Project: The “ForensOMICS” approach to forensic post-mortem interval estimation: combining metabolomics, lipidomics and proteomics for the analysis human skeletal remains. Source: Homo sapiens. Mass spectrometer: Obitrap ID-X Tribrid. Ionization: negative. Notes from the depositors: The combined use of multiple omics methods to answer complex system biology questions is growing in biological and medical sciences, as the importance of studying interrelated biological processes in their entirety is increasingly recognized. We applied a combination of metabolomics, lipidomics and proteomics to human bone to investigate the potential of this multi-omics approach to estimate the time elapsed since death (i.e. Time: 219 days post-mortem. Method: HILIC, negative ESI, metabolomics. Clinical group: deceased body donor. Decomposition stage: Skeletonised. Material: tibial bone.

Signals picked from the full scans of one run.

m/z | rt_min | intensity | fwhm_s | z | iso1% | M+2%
697.575 | 7.74 | 8.7e4 | 6 | 1 | 52 | 25
522.495 | 7.74 | 4.5e4 | 5 | - | - | -
578.555 | 7.74 | 3.5e4 | 5 | - | - | -
756.351 | 7.74 | 3.5e4 | 39 | - | - | -
886.574 | 7.74 | 3.5e4 | 6 | - | - | -
509.492 | 7.75 | 1.4e5 | 7 | 1 | 47 | -
619.429 | 7.75 | 3.6e4 | 6 | - | - | -
661.534 | 7.75 | 3.1e4 | 5 | - | - | -
781.566 | 7.75 | 2.7e4 | 17 | - | - | -
777.609 | 7.76 | 8.6e4 | 5 | 1 | 64 | -
602.489 | 7.76 | 4.5e4 | 6 | - | - | -
634.515 | 7.77 | 1.5e5 | 5 | 1 | 39 | 33
570.508 | 7.77 | 1.4e5 | 5 | 1 | 34 | -
612.518 | 7.77 | 9.1e4 | 5 | 1 | 47 | -
626.535 | 7.77 | 7.5e4 | 8 | 1 | 63 | -
603.494 | 7.77 | 3.8e4 | 8 | - | - | -
758.521 | 7.77 | 3.0e4 | 2 | - | - | -
535.507 | 7.78 | 1.6e5 | 12 | - | - | -
704.520 | 7.78 | 7.9e4 | 8 | 1 | 69 | -
560.479 | 7.78 | 4.8e4 | 6 | 1 | 46 | -
712.532 | 7.78 | 3.2e4 | 5 | - | - | -
726.547 | 7.78 | 2.9e4 | 3 | - | - | -
453.924 | 7.78 | 2.8e4 | 15 | - | - | -
658.560 | 7.79 | 1.4e5 | 5 | 1 | 39 | -
919.596 | 7.79 | 6.3e4 | 18 | 1 | 80 | -
873.666 | 7.79 | 4.5e4 | 6 | 1 | 53 | -
886.460 | 7.79 | 4.2e4 | 10 | - | - | -
912.766 | 7.79 | 3.5e4 | 4 | 1 | 84 | -
840.470 | 7.79 | 3.0e4 | 35 | - | - | -
648.532 | 7.80 | 1.3e5 | 5 | 1 | 32 | -
877.550 | 7.80 | 6.3e4 | 18 | - | - | -
652.562 | 7.80 | 5.5e4 | 6 | - | - | -
749.547 | 7.80 | 4.2e4 | 8 | - | - | -
743.616 | 7.80 | 3.4e4 | 6 | 1 | 51 | -
466.171 | 7.80 | 3.2e4 | 4 | - | - | -
764.453 | 7.80 | 3.1e4 | 13 | - | - | -
608.319 | 7.80 | 3.1e4 | 9 | - | - | -
880.661 | 7.80 | 2.8e4 | 8 | - | - | -
635.571 | 7.81 | 6.9e4 | 8 | 1 | 58 | -
481.461 | 7.81 | 2.9e4 | 6 | - | - | -
960.714 | 7.82 | 5.9e4 | 4 | 1 | 75 | -
523.507 | 7.82 | 3.2e4 | 7 | - | - | -
723.502 | 7.83 | 9.7e4 | 8 | 1 | 40 | -
651.565 | 7.83 | 4.5e4 | 5 | - | - | -
912.600 | 7.83 | 4.0e4 | 9 | - | - | -
879.596 | 7.83 | 3.1e4 | 5 | - | - | -
615.492 | 7.83 | 3.0e4 | 9 | - | - | -
830.588 | 7.84 | 1.5e5 | 5 | 1 | 48 | -
530.368 | 7.84 | 1.3e5 | 81 | - | - | -
681.522 | 7.84 | 8.0e4 | 4 | 1 | 41 | -
873.607 | 7.84 | 5.6e4 | 12 | - | - | -
844.603 | 7.84 | 5.3e4 | 5 | 1 | 83 | -
840.582 | 7.84 | 3.9e4 | 3 | - | - | -
954.649 | 7.84 | 3.4e4 | 26 | - | - | -
789.550 | 7.84 | 3.3e4 | 8 | - | - | -
1047.774 | 7.84 | 2.7e4 | 5 | - | - | -
798.523 | 7.85 | 6.9e4 | 6 | 1 | 42 | -
755.543 | 7.85 | 5.0e4 | 8 | - | - | -
562.526 | 7.85 | 4.5e4 | 7 | - | - | -
741.601 | 7.85 | 4.0e4 | 15 | 1 | 44 | -
689.557 | 7.85 | 3.7e4 | 5 | - | - | -
789.473 | 7.85 | 3.3e4 | 19 | - | - | -
719.523 | 7.85 | 3.0e4 | 5 | - | - | -
624.518 | 7.86 | 1.2e5 | 9 | - | - | -
614.489 | 7.86 | 6.7e4 | 8 | - | - | -
932.646 | 7.86 | 4.3e4 | 5 | 1 | 43 | -
803.580 | 7.86 | 2.8e4 | 6 | - | - | -
696.537 | 7.87 | 1.4e5 | 5 | 1 | 47 | 20
582.543 | 7.87 | 6.3e4 | 3 | 1 | 52 | -
537.486 | 7.87 | 6.1e4 | 5 | 1 | 40 | -
771.583 | 7.87 | 3.2e4 | 3 | - | - | -
597.427 | 7.87 | 2.8e4 | 3 | - | - | -
841.747 | 7.87 | 2.8e4 | 7 | - | - | -
847.651 | 7.87 | 2.7e4 | 3 | - | - | -
561.523 | 7.88 | 1.3e5 | 7 | - | - | -
607.456 | 7.88 | 6.8e4 | 3 | 1 | 26 | -
667.560 | 7.88 | 4.4e4 | 5 | - | - | -
613.423 | 7.88 | 3.3e4 | 5 | - | - | -
711.459 | 7.89 | 6.2e4 | 4 | 1 | 58 | -
921.597 | 7.89 | 3.0e4 | 17 | - | - | -
787.607 | 7.89 | 2.7e4 | 12 | - | - | -
545.455 | 7.90 | 1.2e5 | 5 | 1 | 44 | -
782.612 | 7.90 | 6.5e4 | 5 | 1 | 55 | 26
626.534 | 7.91 | 8.1e4 | 5 | - | - | -
924.650 | 7.91 | 5.0e4 | 6 | 1 | 80 | -
617.585 | 7.91 | 4.8e4 | 5 | 1 | 50 | -
789.610 | 7.91 | 4.4e4 | 7 | 1 | 75 | 60
616.505 | 7.91 | 3.6e4 | 4 | - | - | -
359.260 | 7.91 | 2.7e4 | 25 | - | - | -
625.151 | 7.91 | 2.7e4 | 13 | - | - | -
638.534 | 7.92 | 7.0e4 | 12 | 1 | 41 | -
604.456 | 7.93 | 1.1e5 | 5 | 1 | 34 | -
356.279 | 7.93 | 8.6e4 | 5 | 1 | 28 | -
531.440 | 7.93 | 4.5e4 | 5 | - | - | -
650.534 | 7.93 | 4.3e4 | 5 | 1 | 45 | -
714.841 | 7.93 | 3.1e4 | 12 | - | - | -
512.876 | 7.95 | 2.8e4 | 47 | - | - | -
916.651 | 7.96 | 7.9e4 | 5 | 1 | 73 | 29
656.882 | 7.96 | 5.4e4 | 53 | - | - | -
1127.709 | 7.96 | 4.6e4 | 4 | 1 | 46 | -
711.590 | 7.96 | 2.7e4 | 23 | 1 | 40 | -
810.523 | 7.97 | 3.9e4 | 5 | - | - | -
703.534 | 7.98 | 4.6e4 | 6 | - | - | -
786.840 | 7.98 | 3.0e4 | 33 | - | - | -
898.750 | 7.99 | 4.2e4 | 6 | 1 | 59 | -
812.649 | 7.99 | 3.5e4 | 5 | - | - | -
614.534 | 7.99 | 3.3e4 | 5 | 1 | 49 | -
671.581 | 8.00 | 9.6e4 | 5 | 1 | 41 | -
628.505 | 8.00 | 3.2e4 | 11 | - | - | -
710.363 | 8.00 | 3.0e4 | 38 | - | - | -
1085.699 | 8.01 | 4.5e4 | 6 | 1 | 64 | -
886.575 | 8.02 | 9.0e4 | 5 | 1 | 52 | 16
471.382 | 8.02 | 6.0e4 | 5 | 1 | 39 | -
563.502 | 8.03 | 8.4e4 | 5 | 1 | 37 | -
954.562 | 8.03 | 4.0e4 | 4 | - | - | -
757.552 | 8.03 | 3.5e4 | 7 | - | - | -
912.592 | 8.04 | 1.6e5 | 6 | 1 | 59 | 20
713.557 | 8.04 | 1.2e5 | 6 | 1 | 43 | -
720.408 | 8.04 | 9.2e4 | 80 | - | - | -
652.511 | 8.04 | 8.7e4 | 5 | 1 | 32 | -
980.577 | 8.04 | 6.1e4 | 5 | 1 | 49 | -
623.534 | 8.04 | 5.0e4 | 3 | - | - | -
695.500 | 8.04 | 4.7e4 | 5 | - | - | -
709.361 | 8.04 | 4.6e4 | 15 | - | - | -
377.242 | 8.04 | 3.5e4 | 29 | - | - | -
791.602 | 8.04 | 3.3e4 | 5 | - | - | -
685.560 | 8.04 | 3.1e4 | 2 | - | - | -
581.524 | 8.05 | 1.3e5 | 5 | 1 | 41 | -
571.495 | 8.05 | 5.9e4 | 5 | 1 | 37 | -
675.531 | 8.05 | 3.8e4 | 5 | - | - | -
696.504 | 8.05 | 3.8e4 | 5 | - | - | -
784.581 | 8.05 | 3.4e4 | 4 | 1 | 79 | -
834.573 | 8.05 | 3.1e4 | 7 | - | - | -
680.581 | 8.06 | 6.1e4 | 5 | 1 | 48 | -
599.326 | 8.06 | 3.4e4 | 13 | 1 | 52 | -
718.536 | 8.07 | 1.1e5 | 6 | 1 | 43 | -
793.593 | 8.07 | 9.3e4 | 7 | 1 | 61 | -
581.432 | 8.07 | 6.3e4 | 5 | 1 | 36 | 37
817.557 | 8.07 | 4.0e4 | 5 | - | - | -
895.574 | 8.07 | 3.6e4 | 7 | 1 | 70 | -
761.583 | 8.07 | 3.4e4 | 3 | - | - | -
731.569 | 8.07 | 3.1e4 | 6 | - | - | -
591.460 | 8.08 | 5.3e4 | 5 | - | - | -
861.581 | 8.08 | 4.3e4 | 5 | - | - | -
721.506 | 8.08 | 3.3e4 | 7 | - | - | -
678.537 | 8.08 | 3.3e4 | 6 | - | - | -
501.425 | 8.08 | 2.7e4 | 5 | - | - | -
484.435 | 8.09 | 5.6e4 | 6 | 1 | 43 | -
474.406 | 8.09 | 4.4e4 | 5 | - | - | -
705.438 | 8.09 | 3.6e4 | 5 | 1 | 45 | -
886.750 | 8.09 | 3.5e4 | 6 | 1 | 57 | -
638.828 | 8.09 | 2.7e4 | 10 | - | - | -
628.549 | 8.09 | 1.5e5 | 10 | 1 | 40 | -
618.520 | 8.09 | 7.9e4 | 7 | 1 | 45 | 33
1060.785 | 8.09 | 6.2e4 | 6 | 1 | 80 | 31
530.865 | 8.09 | 2.9e4 | 20 | - | - | -
700.593 | 8.09 | 2.7e4 | 8 | - | - | -
645.539 | 8.10 | 3.6e4 | 7 | - | - | -
697.574 | 8.11 | 1.4e5 | 7 | 1 | 68 | -
930.776 | 8.12 | 5.6e4 | 5 | 1 | 44 | -
751.621 | 8.12 | 2.9e4 | 6 | - | - | -
991.651 | 8.13 | 1.0e5 | 6 | 1 | 50 | -
883.535 | 8.13 | 4.3e4 | 4 | - | - | -
1059.639 | 8.13 | 2.8e4 | 3 | 1 | 62 | -
735.504 | 8.15 | 1.5e5 | 6 | 1 | 52 | 16
978.697 | 8.16 | 1.2e5 | 5 | 1 | 50 | -
635.536 | 8.16 | 2.9e4 | 3 | - | - | -
853.615 | 8.16 | 2.7e4 | 4 | - | - | -
710.500 | 8.17 | 1.2e5 | 5 | 1 | 59 | 18
723.590 | 8.17 | 6.9e4 | 21 | 1 | 55 | -
664.510 | 8.17 | 4.8e4 | 4 | - | - | -
824.540 | 8.18 | 7.5e4 | 6 | 1 | 48 | -
821.625 | 8.18 | 6.5e4 | 3 | - | - | -
838.554 | 8.18 | 4.6e4 | 5 | - | - | -
762.695 | 8.18 | 2.8e4 | 7 | - | - | -
572.341 | 8.18 | 2.7e4 | 14 | - | - | -
798.522 | 8.19 | 4.5e4 | 5 | 1 | 58 | -
670.557 | 8.19 | 4.0e4 | 4 | - | - | -
894.617 | 8.19 | 2.9e4 | 4 | - | - | -
945.633 | 8.19 | 2.7e4 | 3 | - | - | -
694.522 | 8.20 | 3.6e4 | 6 | - | - | -
899.639 | 8.20 | 3.0e4 | 6 | - | - | -
482.331 | 8.21 | 1.1e5 | 81 | - | - | -
652.511 | 8.21 | 1.1e5 | 5 | 1 | 38 | -
744.552 | 8.21 | 7.0e4 | 8 | - | - | -
672.575 | 8.21 | 5.8e4 | 5 | 1 | 39 | -
970.869 | 8.21 | 4.6e4 | 6 | - | - | -
758.558 | 8.21 | 3.9e4 | 5 | 1 | 52 | -
662.547 | 8.21 | 3.9e4 | 6 | 1 | 55 | -
740.511 | 8.21 | 3.8e4 | 6 | - | - | -
755.616 | 8.21 | 3.4e4 | 12 | - | - | -
653.465 | 8.21 | 3.2e4 | 5 | - | - | -
893.616 | 8.22 | 6.1e4 | 5 | - | - | -
855.780 | 8.22 | 5.9e4 | 6 | 1 | 56 | -
727.471 | 8.22 | 3.5e4 | 10 | 1 | 68 | -
581.466 | 8.22 | 3.5e4 | 5 | - | - | -
491.248 | 8.22 | 2.8e4 | 26 | - | - | -
659.482 | 8.23 | 6.9e4 | 6 | 1 | 42 | -
623.535 | 8.23 | 5.1e4 | 6 | - | - | -
609.344 | 8.24 | 1.6e5 | 4 | 1 | 44 | -
